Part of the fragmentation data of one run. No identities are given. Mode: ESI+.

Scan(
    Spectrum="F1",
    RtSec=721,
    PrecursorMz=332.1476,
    peak_list={149.0593: 100, 150.0659: 14, 105.0340: 12, 151.0964: 3}
)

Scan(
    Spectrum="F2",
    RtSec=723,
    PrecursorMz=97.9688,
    peak_list={87.0062: 100, 96.0101: 28}
)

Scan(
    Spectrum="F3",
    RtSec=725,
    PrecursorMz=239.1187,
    peak_list={163.0738: 100, 105.0339: 24, 211.9403: 15, 188.9284: 15, 170.9131: 13, 211.0664: 10, 106.0359: 8, 117.0929: 8, 85.0280: 7, 169.9929: 7, 216.9166: 7, 178.9525: 7, 208.8683: 7, 164.0754: 6, 123.0457: 6, 229.9578: 6, 197.9245: 6, 149.0629: 6, 170.9735: 5, 234.9014: 5, 125.9598: 5, 203.9087: 5, 154.9003: 5, 195.1754: 5, 221.1125: 5, 205.9907: 4, 215.1449: 4, 217.1148: 4}
)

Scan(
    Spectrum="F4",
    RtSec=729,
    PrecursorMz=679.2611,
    peak_list={365.1373: 100, 337.1071: 70, 366.1356: 21, 338.1072: 10, 367.1396: 7, 149.0601: 5, 105.0330: 5, 85.0657: 4, 583.9973: 4, 605.4750: 4, 151.0626: 3, 503.3730: 3, 334.8307: 3, 360.0603: 3, 464.2630: 3, 454.0577: 3, 559.9141: 3, 601.9314: 3, 339.1207: 3, 500.7211: 3, 557.4044: 3, 461.3784: 3, 662.8582: 3, 535.5234: 3, 622.0952: 3, 116.9966: 2, 284.8628: 2, 639.9399: 2}
)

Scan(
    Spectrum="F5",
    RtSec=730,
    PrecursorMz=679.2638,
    peak_list={365.1362: 100, 337.1050: 45, 338.1077: 11, 366.1423: 11, 367.1360: 9, 336.9435: 5, 540.2890: 4, 318.8409: 3, 365.2160: 3, 519.7197: 3, 332.0023: 3, 365.0520: 3, 404.8038: 3, 624.8318: 3, 605.0006: 3, 500.9189: 2, 553.0651: 2, 645.6738: 2, 609.9175: 2, 266.8932: 2, 518.7030: 2, 570.8796: 2, 664.6188: 2}
)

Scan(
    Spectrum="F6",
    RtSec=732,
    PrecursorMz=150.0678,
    peak_list={105.0347: 100, 77.0376: 6, 146.0311: 5, 126.9723: 4, 106.0365: 4, 95.0327: 4, 102.9653: 4}
)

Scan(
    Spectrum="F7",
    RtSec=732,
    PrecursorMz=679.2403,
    peak_list={365.1364: 100, 337.1035: 74, 366.1389: 31, 365.0881: 9, 105.0306: 7, 338.1078: 7, 474.7102: 7, 576.4708: 6, 496.7996: 5, 331.0493: 5, 422.7798: 5, 553.8625: 5, 582.6324: 4, 561.4530: 4, 233.0780: 4, 283.0174: 4, 367.1960: 4, 522.9510: 4, 575.8699: 4, 661.6780: 4, 319.0902: 4, 484.7784: 4, 504.7119: 4, 528.8167: 4, 564.7351: 4, 362.9948: 4, 578.9302: 4, 492.3807: 3}
)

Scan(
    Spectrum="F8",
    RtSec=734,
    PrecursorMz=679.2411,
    peak_list={365.1364: 100, 337.1022: 38, 366.1381: 20, 338.1121: 9, 164.0770: 4, 446.8274: 4, 522.1963: 3, 362.9994: 3, 368.0889: 3, 469.1626: 3, 261.1086: 3, 449.8113: 3, 510.8553: 3, 380.9920: 3, 163.0800: 3, 491.4070: 3, 528.9037: 2, 467.1644: 2, 579.2144: 2, 627.9220: 2, 120.9856: 2}
)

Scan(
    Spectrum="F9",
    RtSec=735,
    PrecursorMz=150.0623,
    peak_list={105.0341: 100, 150.0633: 71, 106.0252: 9, 80.9881: 6, 130.0264: 6, 126.9977: 5, 128.0188: 5, 104.0122: 4, 77.0393: 4, 146.9775: 4, 144.9830: 4, 90.9004: 4, 118.0312: 4, 106.9752: 3}
)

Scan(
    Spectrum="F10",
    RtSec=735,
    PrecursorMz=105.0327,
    peak_list={105.0339: 100, 95.0459: 12, 77.0398: 8, 96.0531: 5}
)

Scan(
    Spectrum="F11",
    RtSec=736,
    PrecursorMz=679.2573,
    peak_list={365.1355: 100, 337.1053: 66, 366.1440: 22, 338.1083: 8, 105.0352: 7, 367.1521: 5, 454.8745: 4, 380.0444: 4, 583.9451: 4, 503.0104: 4, 472.7960: 3, 616.9874: 3, 506.4290: 3, 603.0695: 3, 582.5909: 3, 660.4428: 3, 581.4203: 3, 190.9475: 2, 348.1206: 2, 568.3698: 2, 659.6547: 2, 406.9998: 2, 421.1966: 2, 603.9178: 2, 558.9245: 2, 467.0165: 2, 520.8397: 2, 676.2963: 2}
)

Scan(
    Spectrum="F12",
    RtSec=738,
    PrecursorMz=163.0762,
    peak_list={163.0749: 100, 105.0340: 66, 139.9769: 18, 117.9809: 11, 89.0598: 4}
)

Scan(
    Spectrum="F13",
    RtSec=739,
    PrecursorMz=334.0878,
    peak_list={149.0601: 100, 150.0617: 10, 105.0360: 6, 215.0251: 3, 334.0876: 3}
)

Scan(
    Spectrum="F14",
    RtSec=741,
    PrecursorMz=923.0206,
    peak_list={923.0107: 100, 677.9788: 60, 789.9902: 53, 321.9309: 21, 565.9675: 21, 247.9330: 17, 453.9531: 14, 245.9415: 14, 454.9271: 10, 790.9902: 10, 675.9854: 10, 543.9628: 10, 339.9363: 8, 319.9305: 7, 341.9383: 7, 175.9869: 7, 433.9502: 6, 248.9165: 6, 545.9564: 5, 411.9472: 4, 229.9233: 4, 299.9256: 4, 340.9309: 4, 431.9517: 4, 655.9740: 4, 246.9219: 3, 678.9678: 3, 808.0104: 3}
)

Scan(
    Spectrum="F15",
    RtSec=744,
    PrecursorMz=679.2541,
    peak_list={365.1357: 100, 337.1050: 45, 366.1376: 26, 338.1093: 10, 337.0647: 5, 532.9456: 4, 520.3879: 4, 597.3159: 3, 365.0814: 3, 334.0167: 3, 616.4467: 3, 366.1860: 3, 458.3646: 3, 587.0641: 3, 105.0330: 3, 230.2486: 3, 339.0887: 3, 538.6722: 3, 315.1142: 3, 367.1021: 3, 418.7980: 3, 150.0517: 2, 368.1395: 2, 390.7661: 2, 511.8105: 2, 573.9168: 2, 509.5753: 2, 637.3193: 2}
)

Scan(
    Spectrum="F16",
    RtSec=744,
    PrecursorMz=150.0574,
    peak_list={105.0334: 100, 122.0196: 11, 128.0238: 8, 106.0347: 7, 146.0295: 6, 140.9521: 5, 135.1009: 5, 77.0409: 5}
)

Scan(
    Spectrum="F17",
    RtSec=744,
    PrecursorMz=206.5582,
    peak_list={105.0346: 100, 165.1052: 15, 194.9871: 11, 139.0361: 10, 159.9655: 9, 163.1433: 8, 195.0398: 8, 105.0058: 7, 135.9818: 7, 204.9682: 7, 125.9757: 6, 145.0679: 6, 150.9866: 6}
)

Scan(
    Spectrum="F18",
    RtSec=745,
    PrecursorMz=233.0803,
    peak_list={233.0790: 100, 209.0670: 10, 179.0040: 5, 197.0075: 3, 209.0348: 3, 218.0713: 3, 184.0324: 3, 227.9648: 2, 188.8168: 2, 105.0228: 2, 170.9395: 2, 166.9470: 2, 219.0204: 2, 168.9087: 2, 191.9402: 2, 181.0406: 2, 171.1629: 2, 194.9783: 1, 215.0173: 1, 231.1157: 1}
)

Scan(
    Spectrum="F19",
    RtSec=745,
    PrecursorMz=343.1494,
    peak_list={163.0758: 100, 105.0327: 27, 164.0787: 14, 149.0587: 4, 268.8939: 3, 85.0639: 2, 106.0379: 2, 270.8111: 2, 278.8890: 2, 320.1146: 2, 341.1542: 2, 77.0359: 2, 228.8727: 2, 234.9058: 2}
)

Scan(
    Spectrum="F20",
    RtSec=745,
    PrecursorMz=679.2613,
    peak_list={365.1351: 100, 337.1047: 56, 366.1377: 19, 338.1103: 12, 578.9545: 4, 352.3409: 4, 632.7818: 4, 367.1423: 3, 588.9441: 3, 677.2901: 3, 608.6846: 3, 267.0302: 3, 635.2672: 3, 326.8376: 3, 574.3771: 3, 325.1780: 3, 661.0424: 3, 102.0587: 2, 272.8587: 2, 526.9318: 2, 597.9244: 2, 179.0028: 2, 493.3583: 2, 345.1499: 2, 562.8542: 2}
)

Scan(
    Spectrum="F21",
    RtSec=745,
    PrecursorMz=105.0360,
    peak_list={105.0350: 100, 78.0434: 18, 95.0480: 13, 103.0547: 8, 77.9389: 8, 90.0214: 7}
)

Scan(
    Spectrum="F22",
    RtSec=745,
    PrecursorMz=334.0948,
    peak_list={149.0600: 100, 150.0627: 19, 330.8547: 5, 105.0321: 4, 89.0548: 3, 155.0119: 3, 233.0714: 2, 312.8306: 2, 77.0420: 2, 127.0443: 2}
)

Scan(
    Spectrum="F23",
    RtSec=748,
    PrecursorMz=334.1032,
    peak_list={149.0592: 100, 150.0635: 18, 105.0350: 10, 151.0678: 5, 312.9545: 2, 212.9901: 2, 267.0513: 2, 330.8486: 2}
)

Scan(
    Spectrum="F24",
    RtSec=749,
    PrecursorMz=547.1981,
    peak_list={337.1046: 100, 338.1093: 25, 233.0799: 19, 337.0436: 4, 268.9329: 4, 339.1089: 3, 527.0010: 3, 105.0338: 3, 391.8951: 3, 447.9973: 2, 337.6803: 2}
)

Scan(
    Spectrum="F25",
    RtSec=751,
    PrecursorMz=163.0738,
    peak_list={163.0757: 100, 105.0322: 67, 121.9675: 8}
)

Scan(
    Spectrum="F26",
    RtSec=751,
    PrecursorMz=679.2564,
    peak_list={365.1377: 100, 337.1033: 63, 366.1389: 34, 338.1100: 14, 365.0961: 9, 365.2294: 5, 608.7578: 4, 546.9345: 4, 530.5002: 4, 448.4922: 4, 576.5570: 4, 365.0493: 3, 163.0753: 3, 431.7274: 3, 407.7592: 3, 657.8428: 3, 608.6677: 3, 329.0276: 3, 418.9266: 3, 570.7004: 3, 580.0054: 3, 636.7417: 3, 339.0860: 3, 366.0826: 3, 561.4102: 3, 379.0086: 2, 215.0248: 2, 537.2786: 2}
)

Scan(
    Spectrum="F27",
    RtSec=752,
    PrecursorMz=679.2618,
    peak_list={365.1374: 100, 337.1044: 48, 366.1391: 31, 338.1070: 29, 449.7934: 5, 150.0640: 5, 337.0046: 4, 453.4047: 4, 506.7074: 4, 528.9121: 4, 391.0813: 4, 582.3348: 4, 167.8571: 3, 236.8129: 3, 288.8206: 3, 589.9387: 3, 105.0322: 3, 564.9222: 3, 163.0786: 3, 242.8344: 3, 366.0392: 3, 448.7169: 3, 523.0172: 3, 423.9564: 3, 519.9995: 3, 366.1006: 2, 451.8861: 2, 467.0230: 2}
)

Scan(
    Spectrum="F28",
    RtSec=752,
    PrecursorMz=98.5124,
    peak_list={87.0056: 100, 96.0092: 96, 89.9432: 17, 86.0062: 11, 88.9537: 8}
)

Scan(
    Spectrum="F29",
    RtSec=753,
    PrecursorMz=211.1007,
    peak_list={149.0587: 100, 105.0321: 52, 150.0636: 10, 167.0470: 4, 188.9220: 4, 201.0936: 4, 142.0352: 3, 108.0803: 3, 186.9700: 3, 140.9535: 3, 176.9860: 3, 87.0448: 3, 125.9910: 3, 168.9252: 3, 152.0460: 2, 138.0000: 2, 143.9976: 2, 205.9153: 2}
)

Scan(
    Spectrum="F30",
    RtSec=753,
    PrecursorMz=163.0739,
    peak_list={163.0738: 100, 105.0329: 49, 118.9826: 5, 113.9647: 5, 79.0526: 4}
)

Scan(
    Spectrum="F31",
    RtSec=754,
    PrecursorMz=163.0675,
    peak_list={105.0326: 100, 161.0112: 15, 139.9913: 15, 100.9913: 11, 114.0615: 9, 117.9693: 9}
)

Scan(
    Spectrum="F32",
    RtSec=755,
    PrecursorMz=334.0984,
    peak_list={149.0590: 100, 150.0630: 24, 105.0346: 9, 151.0637: 3, 323.0468: 2, 223.9878: 2}
)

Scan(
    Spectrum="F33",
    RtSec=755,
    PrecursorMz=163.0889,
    peak_list={105.0332: 100, 106.0377: 27, 128.0361: 20, 131.9730: 17, 106.0171: 14, 159.9632: 11, 145.0188: 9}
)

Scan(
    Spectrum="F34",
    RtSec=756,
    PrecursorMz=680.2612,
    peak_list={365.1369: 100, 337.1049: 60, 366.1399: 30, 338.1074: 12, 632.4714: 5, 367.1414: 4, 338.0565: 3, 364.7134: 3, 467.0140: 3, 596.0189: 3, 669.4081: 2, 322.9295: 2, 496.2470: 2, 224.8782: 2, 387.8299: 2, 406.0210: 2, 595.1055: 2, 604.8640: 2}
)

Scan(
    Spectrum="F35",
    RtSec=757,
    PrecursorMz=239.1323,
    peak_list={163.0756: 100, 105.0324: 33, 164.0764: 12, 188.9238: 11, 106.0379: 9, 173.8270: 9, 170.9124: 8, 211.9361: 7, 149.0112: 6, 215.9433: 5, 187.9191: 5, 193.9281: 5, 178.9513: 5, 196.9640: 5, 209.0206: 5, 123.0424: 4, 126.9705: 4, 214.9339: 4, 214.9978: 4, 150.9840: 3, 172.0065: 3, 189.0340: 3}
)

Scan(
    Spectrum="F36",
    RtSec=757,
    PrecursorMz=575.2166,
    peak_list={337.1060: 100, 365.1324: 87, 261.1053: 40, 338.1133: 28, 366.1451: 22, 430.8701: 7, 197.1116: 6, 259.0925: 6, 469.7721: 6, 572.4374: 6, 350.2460: 6, 354.9366: 6, 243.0963: 6, 335.3739: 6, 401.0381: 6, 473.3511: 6, 502.9302: 6, 457.9741: 6, 172.9518: 5, 549.7892: 5, 372.9661: 5, 163.0748: 5, 530.0087: 5, 233.0669: 5, 233.0895: 5, 263.1014: 5, 357.3567: 5, 365.0893: 5}
)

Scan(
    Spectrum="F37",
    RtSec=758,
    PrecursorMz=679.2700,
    peak_list={365.1349: 100, 337.1042: 50, 366.1372: 32, 338.1081: 16, 337.0739: 5, 339.1100: 5, 532.0988: 5, 216.1623: 5, 328.7638: 4, 554.3168: 4, 490.4194: 4, 444.0616: 4, 637.0057: 4, 343.1603: 3, 128.0402: 3, 177.1158: 3, 243.0898: 3, 282.9878: 3, 480.0840: 3, 630.4560: 3, 670.1884: 3, 105.0312: 3, 163.0748: 3, 555.0214: 3, 260.0412: 3, 285.0173: 3, 441.4232: 3, 469.0345: 3}
)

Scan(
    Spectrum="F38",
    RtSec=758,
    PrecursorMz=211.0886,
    peak_list={149.0598: 100, 105.0333: 41, 150.0628: 14, 106.0361: 5, 149.0074: 4, 186.2103: 4, 193.1528: 3, 123.1165: 3, 178.8942: 3, 151.1270: 3, 109.1023: 3, 170.9156: 3, 85.0990: 2, 175.1097: 2, 97.9866: 2, 204.9761: 2}
)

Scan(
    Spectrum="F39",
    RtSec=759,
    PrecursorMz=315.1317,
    peak_list={149.0602: 100, 150.0623: 12, 105.0336: 11}
)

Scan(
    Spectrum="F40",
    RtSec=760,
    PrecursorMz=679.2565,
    peak_list={365.1360: 100, 337.1041: 63, 366.1419: 45, 338.1078: 11, 339.1154: 10, 365.0810: 5, 367.1487: 4, 575.9512: 4, 127.0789: 4, 309.8656: 4, 249.0793: 3, 205.7908: 3, 337.0304: 3, 387.0578: 3, 487.0970: 3, 149.0570: 3, 245.1013: 3, 313.0433: 3, 366.0936: 3, 503.1628: 3, 164.0759: 3, 368.8688: 3, 191.0209: 2, 366.0651: 2, 380.8177: 2, 512.7559: 2, 88.0983: 2, 392.8178: 2}
)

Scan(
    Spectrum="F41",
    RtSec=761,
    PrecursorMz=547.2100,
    peak_list={337.1039: 100, 338.1081: 16, 233.0769: 14, 338.0722: 4, 234.0802: 4, 386.8742: 4, 246.8877: 3, 337.0208: 2, 493.9283: 2, 352.9499: 2, 512.1489: 2, 390.0151: 2, 325.8017: 2, 355.0839: 2, 419.0502: 2}
)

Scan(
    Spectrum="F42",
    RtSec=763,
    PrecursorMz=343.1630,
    peak_list={163.0727: 100, 105.0328: 22, 164.0809: 15, 133.0801: 4, 106.0375: 4, 104.8617: 3, 329.8775: 3, 296.0500: 3, 198.9799: 3, 308.8730: 3, 215.0239: 2, 238.0317: 2, 268.0801: 2, 135.0802: 2, 341.2470: 2, 318.8854: 2, 280.1123: 2}
)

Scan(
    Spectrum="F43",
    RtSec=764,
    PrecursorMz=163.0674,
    peak_list={105.0330: 100, 84.9610: 15, 123.0473: 13, 117.9816: 11, 105.0092: 10, 118.9838: 9, 127.9735: 8, 129.9648: 7, 81.9571: 7}
)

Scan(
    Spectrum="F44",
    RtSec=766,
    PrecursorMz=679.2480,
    peak_list={365.1372: 100, 337.1058: 63, 366.1428: 24, 338.1139: 9, 365.0862: 6, 367.1501: 5, 601.9460: 3, 519.4279: 3, 547.5776: 3, 366.9215: 3, 338.0654: 3, 539.0178: 3, 364.8688: 2, 578.9061: 2, 304.8625: 2, 364.0054: 2, 558.9972: 2, 582.7602: 2, 105.0341: 2, 210.9873: 2, 483.7755: 2, 648.4066: 2, 337.0219: 2, 485.0498: 2, 321.9374: 2, 463.7754: 2, 494.9383: 2, 287.8141: 2}
)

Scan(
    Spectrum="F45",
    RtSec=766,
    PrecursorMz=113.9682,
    peak_list={113.9643: 100, 90.9478: 52, 108.9581: 17, 108.0126: 11, 100.9445: 10, 74.9360: 8, 97.0299: 6}
)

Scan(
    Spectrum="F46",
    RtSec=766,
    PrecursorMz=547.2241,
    peak_list={337.1064: 100, 233.0785: 27, 338.1099: 17, 527.0045: 4, 451.0362: 3, 401.3604: 2, 379.0472: 2, 449.9495: 2, 283.0309: 2, 166.9884: 2}
)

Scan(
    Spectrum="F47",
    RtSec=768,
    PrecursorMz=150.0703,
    peak_list={105.0345: 100, 77.0382: 11, 106.0385: 8, 89.9379: 8, 108.9826: 6, 140.9514: 5, 128.0180: 5}
)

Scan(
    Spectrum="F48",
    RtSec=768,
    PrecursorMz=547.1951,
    peak_list={337.1037: 100, 338.1068: 22, 233.0783: 10, 339.1135: 5, 179.0002: 3, 352.8349: 3, 497.1695: 2, 234.0804: 2, 478.8553: 2}
)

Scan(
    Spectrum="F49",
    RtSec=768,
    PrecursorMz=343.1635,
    peak_list={163.0757: 100, 105.0334: 39, 164.0807: 13, 149.0607: 5, 77.0381: 4, 283.3462: 4, 284.0214: 3, 327.2068: 3, 154.9486: 2, 244.0710: 2, 150.0650: 2, 149.0285: 2, 162.9268: 2, 234.8746: 2, 338.8739: 2, 309.8365: 2}
)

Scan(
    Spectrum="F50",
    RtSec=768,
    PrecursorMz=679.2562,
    peak_list={365.1359: 100, 337.1051: 76, 366.1388: 31, 338.1170: 14, 338.0453: 5, 561.3439: 5, 467.0057: 5, 105.0361: 4, 516.9537: 4, 638.5496: 4, 339.1104: 4, 361.0367: 4, 386.9683: 4, 502.6783: 4, 365.0685: 3, 364.9501: 3, 451.1056: 3, 545.9071: 3, 321.1653: 3, 337.8696: 3, 360.8088: 3, 348.1172: 3, 366.0895: 3, 415.3536: 3, 622.1013: 3, 385.6885: 3, 513.0064: 3, 528.1209: 3}
)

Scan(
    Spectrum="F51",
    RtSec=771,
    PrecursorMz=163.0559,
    peak_list={105.0326: 100, 80.9476: 15, 145.0671: 15, 160.0696: 14, 127.0797: 9, 97.9707: 8}
)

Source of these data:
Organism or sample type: Homo sapiens
Acquired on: maXis
Sample: material: feces
Title: Danone fermentation study
